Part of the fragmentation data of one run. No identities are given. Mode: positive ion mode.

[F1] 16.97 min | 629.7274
228.9909   2, 291.1255   2, 293.2871   7, 313.1217   3, 317.1639   100, 318.1692   22, 319.2045   7, 373.1980   47, 374.1898   10, 375.2020   3, 529.1494   16, 530.0721   8, 586.3157   4, 609.9501   3, 610.3478   3, 611.4097   4, 612.4153   3, 613.4129   5

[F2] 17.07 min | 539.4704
177.1229   8, 256.0796   9, 283.2574   8, 284.1390   10, 299.1383   8, 311.2617   23, 325.1241   100, 326.0837   25, 327.1198   45, 333.1508   9, 389.0218   8, 397.1795   7, 411.3448   10, 431.2406   7, 465.2557   9, 521.5485   9, 522.3057   10, 522.4885   10

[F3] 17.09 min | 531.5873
195.0830   25, 199.1088   18, 207.0387   18, 221.1404   18, 239.0088   18, 251.0724   25, 349.0889   100, 357.2828   18, 361.3050   29, 391.3372   20, 400.3342   47, 459.1452   66, 481.3823   20, 484.1610   61, 485.1637   36, 512.4975   22, 515.2864   44, 529.4413   19

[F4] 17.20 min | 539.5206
203.0376   26, 245.0614   23, 256.2330   35, 283.1932   27, 284.1320   37, 311.2656   60, 312.2630   29, 325.0465   46, 327.1516   100, 331.1927   21, 382.3070   18, 385.1782   20, 426.1870   32, 450.2101   22, 483.2335   18, 495.3453   40, 520.3799   37, 521.4180   68

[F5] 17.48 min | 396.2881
130.1607   77, 134.0522   12, 210.1156   5, 269.1373   4, 284.1952   16, 297.0483   4, 311.0087   6, 311.2217   4, 322.2605   5, 323.1914   9, 340.3752   100, 341.3536   14, 348.2059   4, 352.3124   4, 366.3118   4, 376.8955   5, 377.2574   12, 394.2838   10

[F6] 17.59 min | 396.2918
130.0997   44, 134.0975   95, 269.2105   20, 271.1383   20, 282.2536   17, 283.1118   25, 293.1807   23, 311.1726   64, 322.2235   41, 323.1929   73, 324.2348   17, 340.3530   47, 349.1803   17, 351.1484   22, 377.2455   100, 378.2603   26, 394.1511   30, 394.3661   22

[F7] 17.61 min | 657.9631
319.1732   100, 320.2030   20, 321.2338   24, 322.1876   4, 337.2903   2, 339.2875   3, 375.2407   49, 376.2296   8, 377.2260   16, 378.2321   2, 470.2339   2, 564.8668   2, 592.4167   2, 611.4633   2, 638.3428   2, 639.2236   3, 640.3333   3, 641.3730   4

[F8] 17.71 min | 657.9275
272.0215   2, 303.1887   2, 319.2025   100, 320.1713   18, 321.1861   7, 339.2261   7, 368.3971   2, 375.2301   46, 376.1803   13, 377.3279   5, 487.2405   3, 515.3889   2, 553.3657   2, 558.3580   2, 559.1476   3, 592.4102   2, 639.4903   2, 641.4081   2

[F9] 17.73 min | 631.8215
313.1001   2, 319.2050   91, 320.2205   15, 321.2608   9, 363.3644   2, 375.2063   100, 376.1961   20, 377.2433   16, 491.3397   5, 504.2231   2, 529.1719   2, 531.3051   2, 587.3799   2, 599.6115   2, 612.2164   4, 613.3366   7, 614.2695   13, 627.3840   2

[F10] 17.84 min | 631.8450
313.1781   2, 319.1942   100, 320.2520   18, 321.2269   3, 375.2079   79, 376.2490   12, 377.2439   9, 382.1529   3, 382.7743   2, 475.3657   2, 491.3294   4, 511.2434   2, 612.2168   2, 612.3815   2, 613.3341   5, 614.2792   4, 615.3530   6, 620.1155   2

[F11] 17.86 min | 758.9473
309.1016   54, 335.1422   40, 473.3045   41, 478.0323   47, 502.2942   90, 504.1451   48, 504.3388   40, 531.4261   65, 557.3035   59, 575.5059   49, 616.8696   57, 665.3972   87, 693.4014   41, 708.7719   61, 710.3838   53, 736.4907   54, 741.4238   68, 754.5224   100

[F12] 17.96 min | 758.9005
377.1155   34, 395.3969   42, 427.3032   34, 478.3991   51, 503.2853   53, 520.1467   34, 587.3969   37, 616.9282   54, 659.4325   100, 665.4332   64, 671.3969   34, 672.9599   60, 673.3683   51, 683.2072   33, 697.7719   38, 729.2487   47, 734.9279   56, 736.8349   62

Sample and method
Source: Fungi
MS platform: amaZon X
Preparation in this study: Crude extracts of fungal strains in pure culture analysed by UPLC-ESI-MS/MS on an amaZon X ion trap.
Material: crude extract of pure fungal culture
Method: UPLC-ESI-MS/MS, amaZon X
Setting: root endosphere isolate
Data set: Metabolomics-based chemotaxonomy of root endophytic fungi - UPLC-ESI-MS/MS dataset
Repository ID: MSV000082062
